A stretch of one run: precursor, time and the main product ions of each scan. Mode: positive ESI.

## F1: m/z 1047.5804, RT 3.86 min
532.288:27 516.297:21 514.276:26 498.287:35 496.272:50 481.282:26 480.276:100 478.258:41 462.268:30 460.250:19

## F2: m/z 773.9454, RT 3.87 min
517.302:4 516.296:10 499.292:7 498.288:19 482.277:8 481.281:32 480.277:100 463.269:8 462.266:23 126.022:4

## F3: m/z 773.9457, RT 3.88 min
516.294:9 499.289:7 498.285:23 482.277:8 481.278:29 480.275:100 463.267:6 462.265:23 126.020:4

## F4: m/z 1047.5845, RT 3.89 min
543.336:9 516.281:17 514.244:8 498.282:34 496.265:15 482.256:9 481.283:19 480.277:100 478.261:10 462.264:22

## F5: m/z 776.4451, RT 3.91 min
516.298:7 499.293:6 498.288:23 482.276:11 481.280:30 480.276:100 463.270:7 462.266:20 126.021:6

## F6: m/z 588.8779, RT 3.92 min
481.275:6 480.274:21 463.273:4 462.267:16 355.259:5 337.253:7 147.167:10 146.165:100 126.023:15

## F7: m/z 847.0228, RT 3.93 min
661.454:27 516.305:9 499.293:11 498.291:16 482.280:12 481.281:24 480.276:75 462.258:8 147.167:13 146.165:100

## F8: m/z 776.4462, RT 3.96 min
516.294:9 499.288:8 498.284:25 482.275:11 481.275:34 480.273:100 463.264:6 462.264:22 126.022:6

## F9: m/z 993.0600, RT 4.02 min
516.293:6 498.276:5 481.280:7 480.275:28 473.291:5 439.239:23 438.236:100

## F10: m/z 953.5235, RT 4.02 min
481.278:7 480.273:21 462.261:5 440.237:4 439.235:34 438.235:100 292.200:7 126.022:7

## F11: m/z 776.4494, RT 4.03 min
516.297:8 499.290:7 498.287:23 482.278:10 481.279:30 480.276:100 463.269:6 462.266:22 126.022:5

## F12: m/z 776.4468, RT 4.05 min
516.297:7 499.290:7 498.287:23 482.276:9 481.280:29 480.276:100 463.267:7 462.264:23 126.021:5

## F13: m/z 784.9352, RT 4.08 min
539.288:12 538.280:32 532.291:7 516.298:9 498.284:24 482.291:8 481.279:28 480.275:100 478.267:7 462.266:29

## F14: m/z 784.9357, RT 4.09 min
539.282:20 538.273:59 532.284:15 516.297:10 498.284:29 496.260:10 482.263:10 481.276:33 480.272:100 462.258:15

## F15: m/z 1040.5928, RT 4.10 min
1033.601:24 1032.583:37 1031.595:71 533.292:25 532.291:72 516.291:33 498.284:36 482.276:23 481.282:35 480.276:100

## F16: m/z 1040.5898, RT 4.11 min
1032.595:43 1031.594:58 538.281:33 533.296:31 532.296:100 516.296:37 514.290:28 498.285:61 481.282:50 480.276:65

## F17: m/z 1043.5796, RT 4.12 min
1033.599:18 1032.589:26 1031.580:34 538.288:18 533.291:19 532.293:100 516.297:17 498.274:17 481.279:17 480.274:71

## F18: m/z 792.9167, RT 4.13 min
536.263:14 532.303:11 514.286:11 498.267:15 496.271:11 482.271:13 481.280:37 480.273:100 462.262:36 126.023:25

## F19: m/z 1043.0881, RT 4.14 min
1031.588:28 538.278:31 533.300:31 532.287:100 516.298:27 514.277:30 498.286:30 496.266:26 481.275:28 480.274:82

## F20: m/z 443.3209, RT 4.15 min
267.168:7 250.142:11 178.057:9 177.053:100 149.060:9 145.027:60 137.059:8 117.034:7 110.074:4

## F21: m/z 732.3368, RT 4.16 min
732.338:100 480.275:38 462.265:14 363.187:14 276.150:12 261.121:48 186.122:13 129.102:20 126.023:15 120.080:34

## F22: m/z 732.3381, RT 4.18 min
732.333:100 481.274:16 480.274:57 478.279:32 462.268:20 363.181:24 261.120:54 147.111:17 129.102:31 120.079:42

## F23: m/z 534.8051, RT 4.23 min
516.307:21 394.211:13 393.710:33 393.207:100 369.173:14 284.196:23 270.105:20 175.117:16 171.112:33 86.097:22

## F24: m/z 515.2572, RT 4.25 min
496.271:47 480.272:49 478.257:39 462.264:48 371.255:32 353.243:41 337.249:33 335.235:49 251.117:58 126.022:100

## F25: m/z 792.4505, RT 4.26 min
786.428:17 785.419:26 785.383:25 535.302:62 534.810:100 498.269:20 496.275:24 480.271:32 393.207:26 284.197:54

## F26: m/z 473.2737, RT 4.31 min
444.295:15 331.204:16 298.177:18 232.139:16 215.142:16 201.123:14 185.087:25 171.110:50 143.117:46 120.081:100

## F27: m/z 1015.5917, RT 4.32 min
517.304:9 516.299:28 499.292:22 498.288:75 482.284:9 481.281:20 480.277:80 464.270:15 463.271:26 462.267:100

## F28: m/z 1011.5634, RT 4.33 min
516.300:44 499.292:14 498.288:70 496.279:10 481.282:11 480.277:75 478.265:10 464.277:12 463.274:21 462.269:100

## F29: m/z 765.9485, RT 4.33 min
517.298:10 516.297:36 499.296:17 498.286:63 481.281:20 480.276:81 464.277:17 463.274:32 462.268:100 337.250:15

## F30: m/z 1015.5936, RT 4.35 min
517.307:12 516.295:23 499.294:17 498.285:61 481.283:18 480.280:69 464.273:13 463.274:33 462.270:100 337.254:11

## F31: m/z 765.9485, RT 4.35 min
517.301:12 516.294:31 499.292:15 498.282:55 481.273:21 480.272:63 464.271:21 463.266:22 462.263:100 337.246:12

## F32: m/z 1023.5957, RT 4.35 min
1016.617:13 1015.608:29 517.307:23 516.301:100 499.294:26 498.290:89 481.282:16 480.279:47 463.262:15 462.267:59

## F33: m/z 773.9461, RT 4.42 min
517.302:12 516.296:36 499.290:20 498.286:69 481.280:22 480.276:78 464.266:8 463.269:29 462.266:100 337.251:9

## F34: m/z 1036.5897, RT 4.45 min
517.302:31 516.302:40 500.289:27 499.291:57 498.288:85 481.281:62 480.277:87 464.268:30 463.270:66 462.266:100

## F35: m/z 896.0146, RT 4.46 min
638.373:27 516.303:18 498.282:33 481.284:23 480.275:31 463.269:21 462.270:100 337.254:17 326.247:28 227.176:17

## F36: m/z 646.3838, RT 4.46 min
497.232:11 480.283:8 463.253:8 462.271:12 286.169:13 227.176:21 216.131:21 215.136:100 199.169:7 169.093:11

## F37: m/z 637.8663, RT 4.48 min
489.301:8 462.256:9 425.306:14 327.243:10 326.241:54 228.176:15 227.173:100 199.180:58 199.139:12 171.149:11

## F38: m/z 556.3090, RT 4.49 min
554.248:100 458.221:8 457.211:15 344.127:10 328.238:9 229.150:11 213.164:10 199.111:9 187.105:8 159.111:9

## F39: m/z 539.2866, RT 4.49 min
502.261:21 485.252:10 484.249:20 413.264:31 396.266:11 395.255:11 248.174:10 211.151:9 181.096:15 148.003:100

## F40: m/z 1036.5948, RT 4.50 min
1034.588:35 1033.588:87 1032.589:100 1031.587:34 517.299:48 516.297:67 499.289:52 498.287:77 480.278:40 462.267:28

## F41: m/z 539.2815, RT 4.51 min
520.262:14 502.260:29 484.249:43 414.266:21 413.267:35 396.266:11 395.249:20 337.261:17 248.180:19 148.004:100

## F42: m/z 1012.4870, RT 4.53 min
517.300:14 516.301:19 499.294:17 498.286:70 481.282:20 480.278:73 463.275:24 462.268:100 338.259:10 337.252:15

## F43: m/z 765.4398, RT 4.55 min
517.311:12 516.307:27 500.287:12 499.298:25 498.287:78 481.288:24 480.281:58 463.275:38 462.269:100 337.249:26

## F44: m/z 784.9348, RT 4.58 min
539.290:26 538.290:64 538.254:38 499.290:18 498.293:54 481.289:31 480.285:40 464.273:20 463.276:20 462.267:100

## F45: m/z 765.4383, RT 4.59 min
538.283:12 516.308:14 499.298:11 498.295:29 482.281:15 481.282:16 480.289:52 464.265:19 463.267:21 462.269:100

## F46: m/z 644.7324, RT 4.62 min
640.443:28 462.270:29 357.249:24 325.183:32 296.197:53 244.166:100 226.152:27 212.104:73 201.122:37 86.096:24

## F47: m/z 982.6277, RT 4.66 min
517.297:14 516.302:40 499.284:15 498.288:64 481.276:35 480.273:99 464.270:17 463.274:28 462.266:100 337.245:17

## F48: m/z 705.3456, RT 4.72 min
480.280:10 462.272:12 355.260:5 337.248:6 209.062:6 208.060:100 190.051:37 162.056:44 126.020:14 120.082:6

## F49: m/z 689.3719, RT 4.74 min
633.385:33 632.380:50 531.794:14 316.153:39 245.126:19 217.136:12 188.107:13 187.108:100 159.115:73 120.081:15

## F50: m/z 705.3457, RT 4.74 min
480.280:7 462.269:14 355.271:7 337.254:7 209.064:11 208.060:100 190.050:26 162.057:37 126.023:22 120.081:13

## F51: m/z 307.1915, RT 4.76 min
191.106:8 177.092:7 161.052:5 152.077:10 151.076:100 123.081:19 117.019:5 105.071:7 95.081:6 93.072:6

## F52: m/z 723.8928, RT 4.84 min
502.312:4 454.295:6 341.226:11 244.168:4 228.134:10 218.126:13 217.120:100 200.140:7 187.106:4

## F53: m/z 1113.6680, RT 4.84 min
558.343:17 556.336:34 540.332:15 538.320:16 524.332:14 523.333:50 522.324:100 521.317:31 520.313:91 504.315:17

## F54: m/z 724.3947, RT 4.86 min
498.292:7 463.276:10 462.273:7 391.209:7 233.160:7 228.138:7 217.121:100 208.054:7 182.081:8 136.075:13

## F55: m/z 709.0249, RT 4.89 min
377.240:17 354.235:17 353.233:32 337.244:20 320.234:24 319.228:67 302.224:32 301.219:100 275.202:20 265.217:25

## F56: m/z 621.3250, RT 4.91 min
558.017:33 540.008:100 477.991:36 475.996:16 455.989:16 415.976:14 413.981:13 393.969:15 331.955:11 124.039:29

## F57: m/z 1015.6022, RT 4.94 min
522.286:13 516.299:12 500.311:14 498.294:18 483.300:15 482.298:40 480.272:19 465.290:39 464.282:100 462.263:23

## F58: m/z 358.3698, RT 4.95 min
358.368:100 253.975:3 203.221:5 202.216:26 200.203:8 184.208:11 121.068:5 120.084:4 110.074:4 105.069:3

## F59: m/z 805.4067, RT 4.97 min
717.334:32 554.266:16 475.260:23 464.284:47 363.174:26 362.175:100 262.155:17 215.103:42 187.111:22 120.082:50

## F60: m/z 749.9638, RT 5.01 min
483.302:11 482.299:19 465.290:32 464.286:100 429.307:9 293.204:7 277.114:7 227.105:9 178.052:8 86.101:8

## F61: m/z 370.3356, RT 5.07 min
370.331:100 228.046:23 217.207:12 216.200:20 201.204:8 200.201:24 198.185:12 120.084:14 119.050:10 110.078:12

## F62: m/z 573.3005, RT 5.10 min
311.166:17 284.168:29 283.170:100 263.136:30 239.145:13 175.118:17 170.085:37 120.086:26 116.074:17 110.073:18

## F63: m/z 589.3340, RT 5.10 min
474.263:13 362.183:8 361.179:27 333.185:11 317.189:8 237.149:7 229.156:29 221.099:18 220.098:100 116.074:9

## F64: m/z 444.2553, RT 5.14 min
280.172:7 259.144:10 251.176:36 251.103:7 208.153:11 207.151:29 138.093:100 130.052:8 122.062:23 120.089:9

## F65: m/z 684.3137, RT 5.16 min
509.280:18 508.290:61 358.215:39 302.142:18 234.086:23 222.078:18 205.127:23 191.108:67 151.080:100 126.018:21

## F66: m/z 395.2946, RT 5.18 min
245.190:50 189.129:35 175.113:53 175.079:90 163.078:70 151.076:35 147.083:100 135.081:42 131.087:39 119.087:43

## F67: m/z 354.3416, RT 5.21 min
354.339:100 246.972:5 201.202:14 200.202:76 199.199:7 196.060:6 105.074:5 95.081:6 83.064:5 79.057:6

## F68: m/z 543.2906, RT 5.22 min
466.320:100 407.255:10 331.235:13 305.214:64 277.219:13 253.198:9 163.079:8 123.046:30 110.074:20 85.032:18

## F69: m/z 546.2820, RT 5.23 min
467.323:36 466.323:100 407.242:11 306.217:22 305.215:74 277.218:17 149.059:11 123.046:56 120.086:10 85.031:17

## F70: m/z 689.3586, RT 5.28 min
686.417:5 671.341:6 653.341:15 480.284:13 464.284:10 463.280:36 462.274:100 337.255:22 192.070:21 174.058:7

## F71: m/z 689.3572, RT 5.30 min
464.278:10 463.278:25 462.275:100 338.260:14 337.257:46 319.248:15 227.146:8 208.066:8 192.069:23 146.062:8

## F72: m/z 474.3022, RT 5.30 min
246.154:18 229.160:23 219.163:10 218.158:100 170.068:10 161.135:15 147.121:16 120.086:10 116.073:38 86.101:26

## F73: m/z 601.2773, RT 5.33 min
303.139:5 301.150:6 300.149:21 299.144:100 285.126:11

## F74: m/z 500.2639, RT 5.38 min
338.273:17 320.260:16 306.222:19 305.215:73 277.216:32 189.052:14 149.056:17 147.047:53 137.062:17 123.046:100

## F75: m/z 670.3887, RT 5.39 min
670.382:22 496.365:8 495.364:27 494.357:100 435.278:12 334.258:4 333.248:31 123.047:12

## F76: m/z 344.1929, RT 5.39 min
240.201:10 240.154:18 239.152:100 222.189:20 212.148:7 139.026:14 117.062:6 111.024:8 96.040:6 92.031:7

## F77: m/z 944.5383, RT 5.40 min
599.405:26 442.382:50 441.375:100 424.368:39 423.367:83 287.077:14 221.189:17 189.166:15 163.063:24 129.055:18

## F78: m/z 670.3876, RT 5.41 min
670.386:21 495.358:25 494.353:100 435.280:10 334.252:6 333.246:25 123.047:7

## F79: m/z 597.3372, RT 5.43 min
554.258:10 351.168:14 324.182:10 323.180:27 256.101:23 239.095:18 238.090:100 211.100:21 210.095:45 110.070:11

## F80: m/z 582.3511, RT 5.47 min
367.306:8 349.295:13 180.036:17 173.137:5 164.020:6 163.027:11 162.025:100 138.025:8 130.049:18 120.011:11

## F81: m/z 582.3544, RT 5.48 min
367.309:13 349.291:12 297.125:12 180.033:30 175.150:8 162.023:100 138.025:23 130.052:19 120.083:10 120.014:13

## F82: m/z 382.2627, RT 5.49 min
233.127:15 232.121:100 147.119:14 144.102:17 135.078:9 130.066:9 119.085:27 107.087:19 93.074:20 85.032:41

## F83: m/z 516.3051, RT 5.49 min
462.266:23 337.251:38 195.087:20 185.131:22 178.061:17 173.134:18 159.118:19 126.024:100 110.073:16 86.096:16

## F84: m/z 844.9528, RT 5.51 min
689.384:23 688.387:48 491.287:22 460.289:17 378.208:16 360.200:22 347.196:41 330.172:21 329.188:27 219.137:100

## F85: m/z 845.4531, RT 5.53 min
689.384:25 688.376:73 378.206:27 360.197:30 347.196:81 329.187:34 242.154:28 230.110:23 219.134:100 213.163:27

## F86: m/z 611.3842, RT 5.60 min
400.332:30 383.335:26 381.319:100 255.212:94 215.179:27 213.166:45 187.147:34 161.136:26 141.021:41 109.103:32

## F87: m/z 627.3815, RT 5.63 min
416.327:34 415.323:100 397.311:17 227.181:15 215.177:20 201.165:18 189.165:18 175.151:22 161.134:15 109.103:16

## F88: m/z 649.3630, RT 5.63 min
649.356:14 474.332:35 473.329:100 471.316:8 415.325:14 299.147:9 217.087:8 215.147:9 177.059:8 120.080:8

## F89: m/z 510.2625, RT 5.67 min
510.260:100 414.210:13 413.206:51 367.199:15 364.226:7 300.123:16 255.114:6 254.112:15 251.137:12 138.054:18

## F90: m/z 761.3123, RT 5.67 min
476.179:9 475.174:41 300.145:15 299.140:100

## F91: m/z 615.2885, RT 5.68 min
317.154:15 300.145:22 299.142:100 286.127:5 285.126:31 255.114:5 243.114:10

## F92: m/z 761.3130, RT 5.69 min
476.181:9 475.177:37 300.147:19 299.142:100

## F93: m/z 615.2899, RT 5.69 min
318.162:5 317.154:12 300.144:14 299.141:100 286.131:6 285.126:31 243.117:11 175.114:5 165.094:10 110.071:5

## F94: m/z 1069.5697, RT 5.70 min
599.398:10 581.388:11 568.410:15 567.409:21 424.370:38 423.367:100 405.353:30 217.198:12 147.067:11 145.052:47

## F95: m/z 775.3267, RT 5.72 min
475.178:12 314.161:30 313.154:100 300.138:4 299.136:12 215.138:7 187.148:10

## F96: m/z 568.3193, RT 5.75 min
247.101:10 217.088:17 192.110:14 191.109:39 177.094:17 175.077:24 152.080:17 151.076:100 141.019:14 129.108:10

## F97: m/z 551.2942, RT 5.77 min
247.089:17 217.087:32 205.122:18 191.106:38 177.091:9 176.078:9 175.074:35 152.079:18 151.077:100 86.099:12

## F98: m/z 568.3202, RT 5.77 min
339.171:6 229.159:6 227.094:15 226.090:100 199.101:13 198.094:53 177.095:5 165.097:7 151.076:29 116.073:5

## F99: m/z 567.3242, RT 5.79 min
339.174:10 311.180:9 227.096:32 226.088:100 199.099:13 198.094:80 151.077:21 120.081:7 116.072:11 86.101:18

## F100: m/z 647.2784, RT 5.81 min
647.279:20 443.181:12 441.170:8 335.214:8 327.138:18 301.152:11 301.120:15 300.145:22 299.141:100 205.100:14

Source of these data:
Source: Mus musculus
Acquired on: maXis
Study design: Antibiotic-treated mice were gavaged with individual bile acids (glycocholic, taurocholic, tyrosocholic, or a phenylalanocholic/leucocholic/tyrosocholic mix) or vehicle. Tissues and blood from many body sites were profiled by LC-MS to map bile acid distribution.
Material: ileum
Background: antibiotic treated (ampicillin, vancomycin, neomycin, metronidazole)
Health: healthy
Treatment: vehicle gavage
Extract: methanol-water (7:3)
Method: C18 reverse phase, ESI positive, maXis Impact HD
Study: Antibiotic Mice All Tissue
